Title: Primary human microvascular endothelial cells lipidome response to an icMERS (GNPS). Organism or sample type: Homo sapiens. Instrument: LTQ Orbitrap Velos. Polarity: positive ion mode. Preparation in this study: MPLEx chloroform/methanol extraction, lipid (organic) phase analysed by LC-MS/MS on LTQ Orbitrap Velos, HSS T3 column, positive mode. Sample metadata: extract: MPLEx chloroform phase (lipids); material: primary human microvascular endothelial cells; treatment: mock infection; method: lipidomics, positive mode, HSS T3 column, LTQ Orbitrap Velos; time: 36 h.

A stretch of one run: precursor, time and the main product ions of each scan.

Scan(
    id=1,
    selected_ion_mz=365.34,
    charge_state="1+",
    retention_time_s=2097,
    Mz=np.array([111.0525,123.0766,137.1555,141.0318,151.1329,155.0768,165.1475,169.1199,179.1433,183.1243,197.1503,207.1879,211.1579,221.1975,225.1556,235.2594,239.2093,249.2025,253.3169,263.2710,267.2296,281.2401,291.3191,295.2527,307.2967,309.2498,319.3259,329.3366,347.2748]),
    I=np.array([5,11,10,5,8,5,9,8,9,11,13,10,12,7,18,7,17,5,16,6,16,25,12,15,5,15,33,14,100])
)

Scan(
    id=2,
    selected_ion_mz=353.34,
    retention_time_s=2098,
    Mz=np.array([95.0849,97.1006,99.0797,107.0850,109.1007,111.1163,113.0956,115.0748,121.1006,123.1164,125.0957,125.1320,127.1116,135.1163,137.1321,139.1113,139.1487,141.1266,143.1058,149.1320,151.1477,163.1475,165.1629,167.1425,177.1630,179.1786,184.1404,191.1788,193.1949,205.1946,233.2259,239.2359,277.2879,295.2987,317.3186,335.3303]),
    I=np.array([43,54,5,19,100,59,7,10,21,67,45,24,10,19,35,14,8,5,6,69,53,17,17,24,13,6,5,37,12,6,10,9,12,7,21,36])
)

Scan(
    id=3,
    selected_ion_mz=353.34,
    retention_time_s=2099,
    Mz=np.array([85.0676,97.1174,109.0570,111.1502,123.0828,125.0729,137.0751,149.1213,167.1512,177.1414,179.1420,191.1418,193.1548,269.2261,277.2676,297.3526,317.2739,335.3109,336.2571]),
    I=np.array([5,8,12,7,11,10,4,14,10,5,4,20,5,5,6,7,41,100,4])
)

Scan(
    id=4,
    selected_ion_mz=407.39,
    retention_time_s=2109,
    Mz=np.array([95.1333,109.0563,111.1223,123.1650,137.0956,151.1401,165.1116,191.1436,193.2395,233.2808,265.2866,295.0862,319.2729,349.3575,365.3296,371.3719,389.3396,390.0736]),
    I=np.array([5,10,4,16,6,10,9,4,5,5,5,13,4,21,6,14,100,6])
)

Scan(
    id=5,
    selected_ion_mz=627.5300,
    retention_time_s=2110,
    Mz=np.array([269.2327,339.3038,341.2909,609.4686,610.5201,613.6251,618.7235]),
    I=np.array([5,12,100,6,17,5,7])
)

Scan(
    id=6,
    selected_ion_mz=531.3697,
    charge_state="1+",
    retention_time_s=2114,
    Mz=np.array([419.2735,457.4387,473.4828,475.4288,485.5392,486.4213,513.4036,514.4513]),
    I=np.array([5,9,7,44,5,25,100,7])
)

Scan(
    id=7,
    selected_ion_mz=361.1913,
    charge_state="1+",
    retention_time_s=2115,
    Mz=np.array([249.0670,305.1292,361.1917]),
    I=np.array([22,81,100])
)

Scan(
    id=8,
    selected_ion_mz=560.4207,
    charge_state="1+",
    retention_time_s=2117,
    Mz=np.array([209.1954,239.1376,283.1951,357.1707,369.2792,399.2345,413.3028,417.4772,420.4583,429.4044,430.1439,441.3154,442.3967,447.3913,451.2671,473.4059,474.3720,475.3027,476.2942,485.4893,486.6516,497.2630,500.4881,502.4609,503.5836,504.4457,514.6116,515.4537,516.4955,517.4449,525.4249,528.3769,541.5624,542.5456,543.3968,551.8736]),
    I=np.array([5,6,6,5,5,5,7,5,7,7,6,11,9,7,8,89,8,5,13,5,7,14,5,8,27,58,15,59,9,8,21,8,23,100,77,9])
)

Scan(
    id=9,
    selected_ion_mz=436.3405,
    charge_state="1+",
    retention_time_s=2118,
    Mz=np.array([391.2914,418.4394]),
    I=np.array([100,16])
)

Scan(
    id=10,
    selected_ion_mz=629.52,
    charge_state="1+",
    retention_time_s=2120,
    Mz=np.array([363.2733,431.3356,461.3335,475.3983,487.3979,517.3961,543.4602,614.4976,629.5214]),
    I=np.array([2,22,3,8,3,42,8,2,100])
)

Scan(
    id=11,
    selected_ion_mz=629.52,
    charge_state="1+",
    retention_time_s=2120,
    Mz=np.array([431.3824,461.3760,487.4374,517.3968,543.4915]),
    I=np.array([18,5,7,100,14])
)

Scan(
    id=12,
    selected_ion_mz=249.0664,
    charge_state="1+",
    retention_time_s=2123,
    Mz=np.array([109.1226,113.0315,123.1303,135.1283,137.1144,149.1014,151.1369,165.0420,175.1802,177.1251,179.2041,190.9779,192.2116,193.2338,203.1207,207.2155,213.2060,221.2353,230.2410,231.1185,249.0641]),
    I=np.array([3,1,3,1,3,1,2,2,1,1,3,1,1,3,1,2,1,1,1,17,100])
)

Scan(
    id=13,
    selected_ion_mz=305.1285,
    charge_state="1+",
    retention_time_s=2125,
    Mz=np.array([249.0839,287.2127]),
    I=np.array([100,5])
)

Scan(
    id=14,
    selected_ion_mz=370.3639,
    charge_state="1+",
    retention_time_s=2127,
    Mz=np.array([296.3595,314.2692,323.3238,334.3961,335.3981,352.3872,353.4005]),
    I=np.array([4,10,6,10,17,100,10])
)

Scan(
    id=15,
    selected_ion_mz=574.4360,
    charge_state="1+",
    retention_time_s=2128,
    Mz=np.array([227.2585,228.2508,255.2634,256.2686,263.2243,309.2903,427.3442,461.4470,462.4249,473.4582,479.1171,511.4707,514.4517,515.5369,516.4739,517.4506,518.3982,519.1522,529.3181,530.4470,538.5114,539.3829,555.7048,556.6003,557.4697,565.7632]),
    I=np.array([9,8,11,5,4,8,4,9,16,13,5,15,5,12,15,9,23,13,100,8,11,14,14,59,23,15])
)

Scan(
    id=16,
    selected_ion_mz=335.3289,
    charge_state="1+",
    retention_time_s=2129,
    Mz=np.array([93.0693,95.0849,97.0642,97.1006,99.0794,107.0850,109.1006,111.0801,111.1163,121.1007,123.1164,125.0956,125.1318,135.1165,137.1320,139.1115,139.1487,149.1318,151.1472,153.1269,163.1476,165.1633,167.1426,177.1631,181.1578,191.1785,195.1747,205.1939,207.2094,209.1900,223.2031,233.2221,251.2387,277.2870,280.2743,317.3202]),
    I=np.array([11,56,36,42,6,32,100,20,41,56,94,58,16,33,49,21,5,47,27,5,26,19,36,22,12,39,4,7,5,6,4,5,5,6,5,20])
)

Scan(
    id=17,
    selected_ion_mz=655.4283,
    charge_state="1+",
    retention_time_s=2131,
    Mz=np.array([151.1322,227.1140,281.2518,297.0757,305.1353,311.2488,328.3775,347.4177,353.1819,356.4130,371.2827,389.3560,407.3177,427.3462,461.4508,465.3703,475.4197,481.2189,501.3702,507.4759,529.4263,543.4976,553.4465,567.4872,584.5530,592.5897,594.3011,595.4763,597.6422,598.4310,599.3582,610.5150,623.6756,637.3762,638.4791,644.5222]),
    I=np.array([9,7,7,12,8,8,7,7,8,7,11,9,9,8,7,8,9,9,21,8,50,100,10,13,8,26,8,18,15,8,62,13,7,89,53,9])
)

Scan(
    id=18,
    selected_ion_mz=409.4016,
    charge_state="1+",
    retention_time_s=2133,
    Mz=np.array([95.0850,97.1006,99.0800,107.0852,109.1007,111.1164,113.0957,121.1012,123.1164,125.1320,127.1114,135.1164,137.1322,139.1113,141.1267,149.1323,151.1477,163.1476,165.1634,167.1429,177.1620,179.1788,183.1742,191.1785,193.1946,207.2106,225.2199,233.2261,239.2357,247.2408,267.2670,297.1825,349.3455,353.2453,364.3581,391.3902]),
    I=np.array([56,63,8,9,96,58,6,13,100,26,14,10,51,8,9,15,57,16,30,6,8,12,8,16,10,7,9,9,6,5,6,5,10,20,10,16])
)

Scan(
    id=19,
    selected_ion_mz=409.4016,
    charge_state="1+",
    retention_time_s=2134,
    Mz=np.array([95.0810,109.0894,111.0781,123.1175,137.0944,151.1864,165.1467,179.1745,191.1877,193.1596,267.2595,307.3745,349.2934,353.2535,373.3636,391.3880]),
    I=np.array([6,8,8,13,7,15,10,7,5,11,5,5,6,10,17,100])
)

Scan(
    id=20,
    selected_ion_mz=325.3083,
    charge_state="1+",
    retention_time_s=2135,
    Mz=np.array([69.0668,109.1132,123.0881,125.0133,139.1101,177.1730,181.1725,237.3011,239.2467,255.2809,257.2953,267.3177,269.3277,279.3306,280.2055,283.3107,289.3584,293.3227,307.3062]),
    I=np.array([76,4,15,6,5,5,5,5,4,11,100,5,12,13,14,8,21,5,99])
)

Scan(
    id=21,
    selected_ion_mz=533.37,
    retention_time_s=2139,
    Mz=np.array([421.3976,474.3455,475.3930,477.4648,488.2053,491.5948,497.5788,515.4888,516.4099]),
    I=np.array([9,26,24,11,10,4,11,100,10])
)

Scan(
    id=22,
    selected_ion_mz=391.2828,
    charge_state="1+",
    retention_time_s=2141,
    Mz=np.array([113.0772,149.0059,167.0354,261.0812,279.1106,373.3157]),
    I=np.array([29,100,17,16,84,16])
)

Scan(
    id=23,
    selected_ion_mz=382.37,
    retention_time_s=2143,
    Mz=np.array([282.3148,284.2936,322.3458,323.3300,340.3561,354.3722,364.3552,382.3683]),
    I=np.array([16,3,14,54,5,83,13,100])
)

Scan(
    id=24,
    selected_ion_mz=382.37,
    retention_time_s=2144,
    Mz=np.array([322.4023,323.3514,324.3646,354.4038,364.4260,365.3633]),
    I=np.array([4,15,6,100,44,7])
)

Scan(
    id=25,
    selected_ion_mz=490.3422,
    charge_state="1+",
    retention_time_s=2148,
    Mz=np.array([111.9878,126.8917,133.9495,150.0665,150.0756,361.1697,362.9047,378.2982,431.5004]),
    I=np.array([65,60,63,48,53,52,54,100,51])
)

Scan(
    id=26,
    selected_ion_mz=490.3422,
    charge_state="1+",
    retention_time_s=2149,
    Mz=np.array([329.2411,360.2678,378.1773,430.5225,432.4836,433.4900,434.3476,445.4194,454.2848,455.3611,472.5026,473.3777]),
    I=np.array([6,5,9,5,5,6,14,5,6,13,58,100])
)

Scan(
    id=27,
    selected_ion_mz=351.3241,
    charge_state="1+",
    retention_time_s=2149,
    Mz=np.array([95.0850,97.1007,109.1009,111.1164,113.0593,121.1008,123.0803,123.1165,137.0959,137.1322,141.0906,151.1117,151.1478,155.1061,161.1323,163.1475,165.1273,165.1635,179.1427,179.1792,183.1375,189.1632,193.1586,193.1946,197.1534,207.1738,207.2104,221.1896,225.1842,231.2101,235.2052,249.2208,263.2367,315.3038,333.3143,351.3220]),
    I=np.array([65,41,94,44,29,15,16,100,25,98,19,18,55,15,12,13,27,35,25,31,57,14,18,15,14,30,15,21,16,15,14,23,16,23,60,92])
)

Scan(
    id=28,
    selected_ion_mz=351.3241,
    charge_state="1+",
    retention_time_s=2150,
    Mz=np.array([85.0883,95.0999,109.0842,123.0793,151.1085,165.1457,179.1793,183.1323,193.1768,197.1136,207.1898,211.1548,225.1418,235.2334,239.1980,249.1881,253.2115,263.2552,267.2391,281.2621,295.2080,305.3753,315.2809,333.3252]),
    I=np.array([4,6,7,9,9,11,7,9,6,8,11,6,10,5,13,7,12,4,16,10,7,12,14,100])
)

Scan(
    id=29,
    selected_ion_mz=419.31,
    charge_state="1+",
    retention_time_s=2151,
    Mz=np.array([85.1132,113.1006,127.1029,141.1435,149.0679,167.1599,261.1961,275.1851,279.1468,289.2088,293.1824,307.2201,362.3153,363.2924,401.4029,402.3430]),
    I=np.array([15,8,55,9,8,9,10,48,14,8,42,5,24,100,42,4])
)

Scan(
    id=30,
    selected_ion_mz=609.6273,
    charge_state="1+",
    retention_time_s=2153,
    Mz=np.array([298.3284,312.3468,355.0541,553.3552,554.3285,591.4642,592.4534]),
    I=np.array([19,100,6,15,4,7,5])
)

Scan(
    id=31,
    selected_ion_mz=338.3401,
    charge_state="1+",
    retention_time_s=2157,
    Mz=np.array([212.2039,226.2382,240.2281,254.2520,268.2771,282.2850,303.3126,321.3227,338.3426]),
    I=np.array([4,5,5,6,4,4,49,100,21])
)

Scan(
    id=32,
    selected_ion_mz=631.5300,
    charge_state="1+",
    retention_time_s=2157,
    Mz=np.array([364.2785,431.3353,432.3388,433.3421,462.3360,463.3385,475.3997,476.4023,477.4043,488.3998,489.4018,517.3963,518.3994,519.4022,544.4642,545.4667,558.4761,616.5057,631.5279]),
    I=np.array([1,4,10,6,1,1,1,6,4,1,1,3,20,20,3,5,1,2,100])
)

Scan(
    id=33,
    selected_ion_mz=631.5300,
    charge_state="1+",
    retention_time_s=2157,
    Mz=np.array([431.3762,432.4089,433.3888,476.4901,488.4600,489.4571,517.6648,518.5186,519.4216,544.5358,545.5289]),
    I=np.array([8,17,8,6,7,5,28,100,64,14,10])
)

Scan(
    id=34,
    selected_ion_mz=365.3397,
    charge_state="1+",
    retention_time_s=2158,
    Mz=np.array([95.0850,97.1007,109.0643,109.1008,111.0801,111.1165,113.0593,121.1009,123.0802,123.1165,127.0751,135.1166,137.0959,137.1322,141.0907,149.1324,151.1115,151.1478,155.1064,165.1270,165.1635,169.1220,179.1429,179.1792,183.1379,193.1584,193.1946,197.1532,207.1744,211.1690,221.1893,225.1844,263.2368,319.3354,347.3300,365.3401]),
    I=np.array([55,35,12,92,15,28,100,15,36,88,30,14,35,73,28,15,28,61,45,23,31,21,26,20,20,17,16,21,14,13,17,13,13,21,32,61])
)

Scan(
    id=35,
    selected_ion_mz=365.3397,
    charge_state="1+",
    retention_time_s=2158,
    Mz=np.array([109.1065,111.1278,137.1275,151.1596,155.0978,165.1655,169.1510,179.1630,183.1581,193.2308,197.1696,207.2277,211.1632,221.2431,225.2048,235.2462,239.2140,249.2798,253.2390,263.2452,267.2762,281.2793,291.2989,295.2799,309.3034,319.3791,329.3866,347.3745]),
    I=np.array([5,4,10,9,6,9,12,10,11,9,13,9,14,7,19,7,21,8,17,6,22,30,11,16,18,32,9,100])
)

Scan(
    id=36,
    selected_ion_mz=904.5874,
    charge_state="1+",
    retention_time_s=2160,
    Mz=np.array([199.2202,227.2377,255.2538,283.2507,287.0139,311.2773,344.3647,495.4691,521.2820,566.2844,631.8633,644.5862,645.6692,701.6761,719.7085,751.4524,752.5484,808.4078,817.7416,819.6194,820.7849,821.5039,823.0139,845.7736,852.2670,853.3677,859.5994,861.7140,865.6293,868.7370,869.7238,870.6132,874.9816,886.9611,888.0185,896.1060]),
    I=np.array([17,53,20,52,52,72,14,22,12,13,12,19,26,13,19,14,15,18,29,30,14,14,12,19,11,12,23,15,12,16,20,12,38,100,100,24])
)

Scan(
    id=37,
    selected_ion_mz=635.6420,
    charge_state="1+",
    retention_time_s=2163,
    Mz=np.array([467.1962,523.2593,579.3217]),
    I=np.array([10,100,57])
)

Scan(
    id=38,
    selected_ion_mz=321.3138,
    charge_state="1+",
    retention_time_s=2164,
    Mz=np.array([95.0851,97.0643,97.1007,107.0851,109.1009,111.0801,111.1165,113.0955,121.1009,123.1166,125.0958,125.1322,135.1166,137.1322,139.1118,149.1322,151.1478,153.1274,163.1478,165.1634,167.1429,177.1634,191.1793,205.1949,207.2103,209.1512,219.2104,221.2262,233.2257,247.2408,251.2362,265.0620,303.3041,321.3143]),
    I=np.array([7,1,10,1,7,2,7,1,3,5,1,2,4,3,1,4,2,1,2,1,1,1,1,1,1,1,1,1,1,1,1,2,17,100])
)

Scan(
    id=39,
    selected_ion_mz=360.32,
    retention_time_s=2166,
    Mz=np.array([249.0664,305.1291,360.3229]),
    I=np.array([10,67,100])
)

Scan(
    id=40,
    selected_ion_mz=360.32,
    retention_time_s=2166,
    Mz=np.array([305.1793]),
    I=np.array([100])
)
